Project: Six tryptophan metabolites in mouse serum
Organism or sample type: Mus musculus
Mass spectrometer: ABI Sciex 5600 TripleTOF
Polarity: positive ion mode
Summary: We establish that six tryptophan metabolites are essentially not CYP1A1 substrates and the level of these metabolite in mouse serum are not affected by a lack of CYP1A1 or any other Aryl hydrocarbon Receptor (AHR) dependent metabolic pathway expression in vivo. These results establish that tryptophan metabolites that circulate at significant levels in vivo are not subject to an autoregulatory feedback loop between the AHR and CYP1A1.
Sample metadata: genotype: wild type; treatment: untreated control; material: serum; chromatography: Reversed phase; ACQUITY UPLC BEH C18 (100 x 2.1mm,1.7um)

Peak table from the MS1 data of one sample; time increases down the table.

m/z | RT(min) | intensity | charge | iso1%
137.964 | 7.09 | 1.1e2 | - | -
110.961 | 7.09 | 1.1e2 | - | -
187.924 | 7.09 | 1.1e2 | - | -
89.506 | 7.09 | 8.2e1 | - | -
394.200 | 7.13 | 7.6e2 | - | -
267.123 | 7.13 | 4.5e2 | - | -
538.808 | 7.13 | 3.8e2 | - | -
512.346 | 7.13 | 3.3e2 | - | -
72.937 | 7.13 | 3.3e2 | - | -
483.356 | 7.13 | 2.6e2 | - | -
303.886 | 7.13 | 2.3e2 | - | -
125.986 | 7.13 | 2.3e2 | - | -
204.100 | 7.13 | 2.3e2 | - | -
172.977 | 7.13 | 2.0e2 | - | -
209.118 | 7.13 | 1.7e2 | - | -
541.398 | 7.13 | 1.7e2 | - | -
85.940 | 7.13 | 1.5e2 | - | -
201.073 | 7.13 | 1.5e2 | - | -
78.999 | 7.13 | 1.5e2 | - | -
253.143 | 7.13 | 1.3e2 | - | -
77.998 | 7.13 | 1.1e2 | - | -
179.106 | 7.13 | 1.1e2 | - | -
119.087 | 7.13 | 1.0e2 | - | -
223.132 | 7.13 | 9.8e1 | - | -
117.959 | 7.13 | 7.1e1 | - | -
69.045 | 7.13 | 6.5e1 | - | -
441.119 | 7.17 | 3.6e2 | - | -
99.969 | 7.17 | 6.8e1 | - | -
698.403 | 7.21 | 2.4e2 | - | -
369.191 | 7.21 | 1.2e2 | - | -
249.111 | 7.21 | 1.0e2 | - | -
156.043 | 7.21 | 8.1e1 | - | -
235.164 | 7.21 | 8.1e1 | - | -
244.987 | 7.25 | 1.8e2 | - | -
177.090 | 7.25 | 1.7e2 | - | -
484.353 | 7.25 | 1.3e2 | - | -
208.095 | 7.25 | 1.2e2 | - | -
302.167 | 7.25 | 9.7e1 | - | -
344.177 | 7.25 | 8.0e1 | - | -
411.200 | 7.29 | 4.6e2 | - | -
327.179 | 7.29 | 2.3e2 | - | -
547.587 | 7.29 | 2.2e2 | - | -
594.347 | 7.29 | 2.0e2 | 2 | 77
305.157 | 7.29 | 1.9e2 | - | -
184.059 | 7.29 | 1.6e2 | - | -
713.420 | 7.29 | 1.2e2 | - | -
158.961 | 7.33 | 2.1e3 | - | -
269.138 | 7.33 | 4.5e2 | - | -
336.132 | 7.33 | 3.8e2 | - | -
330.197 | 7.33 | 3.5e2 | - | -
650.384 | 7.33 | 3.2e2 | - | -
754.448 | 7.33 | 2.9e2 | 2 | 53
809.477 | 7.33 | 2.7e2 | - | -
190.933 | 7.33 | 2.7e2 | - | -
182.962 | 7.33 | 2.2e2 | - | -
649.881 | 7.33 | 2.2e2 | - | -
410.279 | 7.33 | 1.6e2 | - | -
84.994 | 7.33 | 1.6e2 | - | -
374.226 | 7.33 | 1.5e2 | - | -
90.507 | 7.33 | 1.4e2 | - | -
258.141 | 7.33 | 1.4e2 | - | -
98.984 | 7.33 | 1.3e2 | - | -
139.112 | 7.33 | 1.2e2 | - | -
191.107 | 7.33 | 1.2e2 | - | -
161.096 | 7.33 | 1.1e2 | - | -
151.038 | 7.33 | 9.7e1 | - | -
459.259 | 7.37 | 2.2e2 | - | -
258.887 | 7.37 | 1.3e2 | - | -
130.066 | 7.41 | 5.2e2 | - | -
391.235 | 7.41 | 2.8e2 | - | -
319.131 | 7.41 | 2.1e2 | - | -
468.324 | 7.41 | 1.4e2 | - | -
53.014 | 7.45 | 4.2e2 | - | -
227.060 | 7.49 | 1.8e3 | - | -
321.131 | 7.49 | 1.3e3 | - | -
288.055 | 7.49 | 1.0e3 | 1 | 24
255.059 | 7.49 | 9.2e2 | - | -
139.007 | 7.49 | 7.5e2 | - | -
281.056 | 7.49 | 6.3e2 | - | -
164.056 | 7.49 | 5.6e2 | - | -
279.009 | 7.49 | 3.0e2 | - | -
252.109 | 7.53 | 1.2e3 | - | -
274.203 | 7.53 | 6.6e2 | - | -
282.061 | 7.53 | 6.1e2 | - | -
268.089 | 7.53 | 5.6e2 | - | -
253.109 | 7.53 | 4.8e2 | - | -
547.345 | 7.53 | 4.5e2 | - | -
426.309 | 7.53 | 3.4e2 | - | -
817.490 | 7.53 | 3.2e2 | - | -
865.014 | 7.53 | 3.2e2 | 2 | 133
318.078 | 7.53 | 2.7e2 | - | -
511.355 | 7.53 | 2.7e2 | - | -
251.128 | 7.53 | 2.2e2 | - | -
194.118 | 7.53 | 2.2e2 | - | -
705.417 | 7.53 | 2.1e2 | - | -
115.076 | 7.53 | 1.9e2 | - | -
299.114 | 7.53 | 1.8e2 | - | -
291.120 | 7.53 | 1.5e2 | - | -
109.944 | 7.53 | 1.4e2 | - | -
287.059 | 7.56 | 6.6e2 | - | -
